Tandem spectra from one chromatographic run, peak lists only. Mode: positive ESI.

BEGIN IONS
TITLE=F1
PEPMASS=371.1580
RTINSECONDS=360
85.1013 311
125.0975 370
135.1150 400
144.0968 347
150.0437 294
161.9713 476
162.8387 511
171.1322 364
180.1310 306
183.1297 306
193.0756 388
193.1216 347
201.1420 288
225.1686 306
256.2338 329
261.2117 300
268.2608 523
270.1290 329
271.0326 347
293.2254 276
305.1497 282
311.1728 364
340.7006 329
341.1636 311
343.2143 300
353.2697 523
354.2636 311
369.1729 999
END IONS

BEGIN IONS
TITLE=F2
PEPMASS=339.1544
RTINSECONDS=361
109.1017 104
121.1020 147
142.1209 104
142.9376 219
149.1311 87
151.1552 104
160.9422 95
164.1495 104
231.0090 119
239.2486 111
281.2387 104
283.0975 97
293.1338 91
295.1237 121
296.2325 150
296.2839 100
299.1686 130
305.1466 126
306.1801 111
322.3269 147
323.2244 117
324.2414 113
329.1734 121
337.1105 134
337.1991 108
337.2346 271
337.3809 128
339.1547 999
END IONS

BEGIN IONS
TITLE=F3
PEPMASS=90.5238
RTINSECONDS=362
79.0158 648
81.5785 88
88.0233 999
END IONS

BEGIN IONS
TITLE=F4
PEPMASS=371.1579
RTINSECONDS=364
93.0721 102
136.9201 97
141.1264 107
147.1161 98
161.1017 105
161.1219 100
183.1396 104
189.1036 91
223.1640 105
229.1861 118
251.2405 175
268.2660 155
284.2143 107
286.1671 100
292.1743 120
295.0321 100
310.3025 143
324.3246 122
328.2029 120
346.2147 145
351.1924 111
352.2150 111
352.6783 118
353.2718 97
369.1850 95
369.3461 114
369.3806 98
371.1629 999
END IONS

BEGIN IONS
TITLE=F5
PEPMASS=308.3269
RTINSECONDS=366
83.0866 38
95.0835 31
105.0306 27
111.1192 23
125.1323 26
169.1131 22
174.9340 27
193.1646 25
197.0090 22
205.1222 22
229.0713 22
233.0981 23
238.9165 30
249.2264 31
249.2641 32
254.1964 28
267.1742 28
274.3098 22
277.1321 30
289.2150 28
291.2290 27
292.1978 21
292.3135 22
296.1575 21
300.2163 25
305.1365 27
306.3127 48
308.3312 999
END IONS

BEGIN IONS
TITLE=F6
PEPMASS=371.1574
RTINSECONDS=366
124.9854 631
129.0542 675
138.1372 482
166.0933 596
187.0454 473
190.0597 464
191.1038 508
197.0761 464
199.0171 605
205.1564 614
233.1437 456
243.2148 482
251.2278 464
252.2676 456
268.2633 885
279.2390 464
280.2445 456
286.0960 596
298.1611 552
310.3062 491
328.1346 464
328.2072 911
331.1700 508
333.2137 526
340.7308 727
347.1976 517
353.2737 999
369.2492 526
END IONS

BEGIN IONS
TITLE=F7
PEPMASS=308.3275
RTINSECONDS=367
94.0731 27
95.0834 34
97.0635 31
105.0754 29
109.0997 28
115.0600 31
130.0827 30
135.0382 36
137.0632 26
145.0999 29
161.0966 50
161.1191 30
165.0919 32
184.0686 26
193.1203 34
204.2395 26
207.0937 28
213.0461 29
243.0879 25
245.2364 29
249.1729 24
265.2129 24
267.1904 28
273.1770 24
289.2115 43
291.1931 24
293.1511 31
308.3311 999
END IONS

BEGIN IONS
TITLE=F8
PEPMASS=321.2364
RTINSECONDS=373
97.0965 138
105.0673 116
111.1171 105
112.1222 119
129.0858 136
147.1159 154
161.1353 134
163.1440 99
164.9462 94
165.0919 127
165.1456 79
171.1342 105
179.1737 134
195.1196 138
203.1743 94
209.8062 81
221.2176 90
241.1551 90
249.2295 105
256.1133 127
263.0845 90
263.2362 222
273.2132 105
281.2492 145
291.9937 121
312.9596 90
319.2220 101
321.2410 999
END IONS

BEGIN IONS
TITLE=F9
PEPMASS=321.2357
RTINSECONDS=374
119.0868 105
122.0435 89
147.1375 99
154.1256 63
155.0833 92
156.1633 86
163.0752 76
165.1608 76
166.0316 45
179.1443 78
203.1373 65
235.2085 66
245.2425 94
249.1539 86
263.2425 71
264.0763 92
274.0888 125
276.1619 91
279.2065 45
281.2554 131
289.0760 79
299.1445 68
303.1647 87
305.2440 62
319.2104 87
319.2329 89
319.2934 57
321.2388 999
END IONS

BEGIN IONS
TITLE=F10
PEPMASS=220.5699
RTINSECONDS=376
90.9717 276
105.0314 999
121.0012 243
150.0121 247
156.0612 209
160.9883 361
161.0942 281
162.0955 195
163.0725 138
176.0938 376
178.9997 719
190.0841 266
190.1307 285
194.0254 181
197.0082 209
200.0573 200
209.0665 714
215.0228 243
218.0729 162
END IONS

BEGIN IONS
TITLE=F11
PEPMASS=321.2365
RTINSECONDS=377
82.0105 999
83.0864 648
99.0737 492
107.0841 633
109.1037 507
147.1108 690
161.1366 549
238.0647 760
243.2236 605
245.0677 675
245.1456 661
278.1629 859
279.2827 577
281.2418 492
283.0939 929
292.1734 380
299.1683 859
305.2089 746
319.2113 648
319.2504 619
END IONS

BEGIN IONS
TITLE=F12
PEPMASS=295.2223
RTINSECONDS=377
90.9755 403
97.0967 500
107.0038 403
107.0223 475
107.0829 500
108.0874 370
111.0812 588
121.0989 532
123.1144 411
137.1283 475
143.1095 774
149.0192 508
151.0719 362
163.0750 596
165.1300 419
174.1028 387
186.9171 427
196.1715 500
211.1659 435
213.0383 516
234.1563 467
238.1107 508
250.2575 370
259.1957 765
277.2152 999
289.1535 459
293.2077 580
295.2218 709
END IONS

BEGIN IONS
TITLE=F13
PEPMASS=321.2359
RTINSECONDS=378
99.0795 142
109.1015 37
130.0710 122
143.1070 135
161.1339 117
164.9918 83
171.1452 149
184.1357 99
220.1763 92
225.0431 87
227.1919 96
239.1682 106
245.2291 101
263.2388 122
264.2375 115
270.1519 117
271.0194 117
281.2431 106
284.9788 85
297.2881 57
297.6725 158
299.1646 140
302.2189 101
303.2326 147
317.1733 142
318.6850 117
319.2431 110
321.2401 999
END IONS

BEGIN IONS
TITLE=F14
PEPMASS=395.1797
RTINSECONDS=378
89.0587 158
95.0852 158
99.0379 166
185.0713 178
206.0063 172
206.0891 138
212.1705 161
213.1050 169
238.1044 147
241.1915 147
243.0807 135
245.0582 172
268.1732 164
270.0439 147
295.1677 135
295.2464 158
297.2949 158
327.1826 200
353.2238 138
355.6659 169
356.2141 147
371.8696 141
388.1558 141
393.2344 245
393.2600 192
393.2936 262
393.3252 141
395.1833 999
END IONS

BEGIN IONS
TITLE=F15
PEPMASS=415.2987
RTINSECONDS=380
89.0599 29
102.0875 26
105.0324 20
133.0827 22
151.0957 38
151.1256 20
154.9294 26
164.9279 23
170.1183 21
173.1272 25
187.1484 22
198.1359 22
205.1930 21
227.0900 24
237.1503 27
297.2771 88
298.2847 23
333.2994 82
334.2986 29
337.2123 25
369.1650 35
375.2046 29
375.3048 29
378.8023 21
404.8111 22
413.3246 21
413.7212 21
415.3027 999
END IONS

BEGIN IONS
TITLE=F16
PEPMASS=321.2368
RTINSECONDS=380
122.0323 45
137.1282 69
149.1309 71
151.1109 75
161.1289 62
171.1322 61
209.1317 54
215.0911 54
238.2150 52
259.1411 92
262.1582 79
263.2242 75
264.2408 47
265.1831 87
266.2505 65
273.0810 85
275.1965 76
281.1715 75
281.2389 71
299.2232 90
304.2290 73
309.6755 103
319.0618 59
319.1080 68
319.2178 104
319.2226 47
319.3142 56
321.2406 999
END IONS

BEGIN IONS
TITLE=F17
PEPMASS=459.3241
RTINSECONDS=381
107.0840 107
133.0845 103
135.0849 148
137.1298 103
169.1075 111
175.0546 123
177.1120 121
227.0630 121
233.0854 129
241.1143 107
276.0722 119
277.2142 109
295.1712 125
315.2268 127
323.1882 113
332.1876 117
351.2179 115
357.1877 111
369.1709 109
371.2462 146
395.1667 172
397.1553 123
397.2862 192
413.1951 107
421.2319 117
437.2657 127
457.2212 999
457.3116 133
END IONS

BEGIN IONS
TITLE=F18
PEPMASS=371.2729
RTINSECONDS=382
107.0696 57
109.0995 39
119.0866 44
131.0854 38
135.1127 41
162.9632 36
163.1105 36
183.0709 48
195.2304 39
211.9792 47
217.1450 39
245.2203 44
247.2346 38
268.2609 59
278.1030 39
281.2650 46
282.2806 38
283.2549 89
326.1971 41
331.8069 51
337.2964 41
340.1865 35
342.2158 48
358.6977 48
362.1852 53
369.2297 49
369.3556 36
371.2775 999
END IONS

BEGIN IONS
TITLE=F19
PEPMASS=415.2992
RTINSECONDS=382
95.0813 101
133.0934 106
142.9371 103
150.1242 94
151.0929 176
152.1255 117
155.1053 87
162.1461 99
175.1126 101
225.2283 105
240.1110 134
243.1552 99
285.0763 103
297.2799 776
297.3190 91
299.2771 98
301.1623 103
313.1561 103
333.2988 427
334.3029 226
338.3499 91
349.2283 105
369.3372 94
375.1121 113
393.2543 98
413.2668 94
413.3708 89
415.3018 999
END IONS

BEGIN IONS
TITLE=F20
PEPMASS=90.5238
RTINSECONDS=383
79.0176 999
81.5164 528
85.6622 297
88.0232 520
90.5232 503
END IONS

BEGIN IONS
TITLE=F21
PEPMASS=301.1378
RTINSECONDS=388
89.0606 129
95.0812 167
104.1063 145
107.0696 124
114.1371 122
123.1141 117
125.1052 99
137.1258 112
185.1579 134
198.0098 129
199.1738 152
209.1949 170
223.2076 107
227.0509 142
241.9524 86
245.0672 99
248.2369 89
251.0450 165
255.2343 99
265.2413 91
270.1518 165
275.1585 122
282.2738 129
283.2510 134
285.2677 94
297.0444 134
299.3496 517
301.1418 999
END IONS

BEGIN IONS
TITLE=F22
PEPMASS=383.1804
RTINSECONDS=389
100.1202 44
120.0680 51
133.0797 46
136.1184 55
142.9364 119
156.1380 60
187.0236 51
187.0692 45
195.1105 49
197.2263 45
199.0321 50
238.2239 45
278.1558 44
317.1588 50
322.2046 50
324.3239 780
324.3803 47
325.2376 44
325.3339 109
331.7811 46
341.1956 45
341.2060 68
360.2216 48
361.2384 66
363.2119 45
371.2055 49
381.2953 57
383.1846 999
END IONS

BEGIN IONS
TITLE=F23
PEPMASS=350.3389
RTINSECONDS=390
93.0697 61
95.0818 65
97.0984 102
109.1001 94
111.1209 45
134.1011 39
135.1194 36
139.0739 35
145.0946 44
161.1211 38
170.1934 55
179.1411 39
179.1837 42
189.1684 45
195.1022 40
202.0885 39
235.1040 47
271.0486 36
299.1471 36
303.2990 38
305.1945 46
311.6712 59
321.3121 51
333.2437 45
333.3091 39
337.6835 53
348.3283 35
350.3401 999
END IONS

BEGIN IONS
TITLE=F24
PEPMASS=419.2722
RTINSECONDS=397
89.0567 83
106.0753 76
129.0540 83
132.1014 66
133.1030 95
142.0615 76
142.9358 76
162.1386 83
221.1373 76
271.1896 71
277.0786 66
283.2681 91
290.2036 67
293.1335 67
329.1767 101
341.2464 160
359.2597 82
371.1679 74
371.2254 98
377.2122 90
381.2070 70
384.7640 74
403.0274 101
407.1774 75
417.2249 87
417.2568 118
417.3745 70
419.2774 999
END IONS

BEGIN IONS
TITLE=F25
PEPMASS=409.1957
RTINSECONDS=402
85.1004 49
89.0582 263
90.0630 72
97.1029 39
113.1308 74
125.1296 41
127.1470 96
133.0831 306
134.0866 67
135.1021 43
151.0955 74
169.1946 79
177.1150 118
213.2155 107
229.2122 45
230.9178 48
239.1464 292
257.2413 78
306.2769 44
332.3144 41
348.3322 46
356.2439 42
376.3296 54
376.3387 40
400.2468 51
407.2802 42
407.3355 447
409.1990 999
END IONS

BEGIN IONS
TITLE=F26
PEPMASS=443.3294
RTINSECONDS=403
95.0813 23
106.9502 25
107.0881 24
135.0733 27
143.1094 23
177.1066 23
188.1107 25
193.1115 23
263.1290 30
279.7383 27
309.2790 96
310.2737 37
313.2059 39
325.3205 29
331.2097 33
351.1984 23
376.2770 28
378.2175 24
385.2830 34
403.1893 33
409.2666 27
409.7594 25
421.0399 23
421.1911 52
422.1901 39
434.7404 28
441.2393 23
443.3311 999
END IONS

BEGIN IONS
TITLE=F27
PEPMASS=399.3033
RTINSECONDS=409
116.0374 40
122.1048 27
171.0775 31
175.1467 31
184.1328 30
191.1775 26
210.1228 37
227.0568 30
282.2737 27
291.1534 39
299.1610 35
311.2924 142
312.2984 59
315.7109 29
317.2014 38
323.1987 27
341.2700 32
355.2454 29
365.2328 38
366.1690 35
383.1801 29
386.3735 28
392.7686 38
397.2009 47
397.2111 31
397.2846 40
397.3851 26
399.3046 999
END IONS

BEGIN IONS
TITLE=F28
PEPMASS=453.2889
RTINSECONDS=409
99.0815 44
109.0973 37
133.0853 49
139.9556 29
177.1063 66
191.0674 32
200.1298 36
221.1510 47
251.1585 29
257.2452 29
265.1684 33
283.1605 33
346.1885 30
351.1908 30
352.1985 29
353.1292 42
369.3101 33
370.3028 29
385.2879 42
395.3604 40
397.2423 36
407.3335 33
409.0102 36
415.1714 35
442.3004 59
450.7849 31
451.3083 57
453.2921 999
END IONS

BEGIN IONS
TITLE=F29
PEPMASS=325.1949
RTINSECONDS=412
98.9766 51
111.1190 63
123.1209 40
140.0029 45
147.1205 44
169.0222 16
184.1737 61
245.2298 49
265.1833 51
267.1998 62
269.1390 57
281.2185 35
282.2809 34
285.2849 85
293.1336 44
303.2823 26
307.2709 44
323.1312 36
323.2771 231
323.6931 16
325.1975 999
END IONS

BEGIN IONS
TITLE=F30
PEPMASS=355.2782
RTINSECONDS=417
95.0852 69
99.1013 68
106.0465 61
109.1015 53
115.0832 68
121.1019 88
123.1186 59
136.1139 56
151.1525 54
163.1512 93
171.0099 52
203.1738 64
209.1864 62
221.9340 60
245.2327 97
259.1475 54
259.2276 56
263.2375 104
283.1038 56
316.8685 66
324.6819 54
330.7238 62
331.2947 68
338.3389 54
339.3466 74
353.2192 71
353.2786 67
355.2822 999
END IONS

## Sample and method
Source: Homo sapiens
Acquired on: maXis
Material: hand skin swab
Time: 4 months after first collection (Time2)
Method: maXis Impact, ESI positive
Extract: ethanol-water (1:1)
Dataset: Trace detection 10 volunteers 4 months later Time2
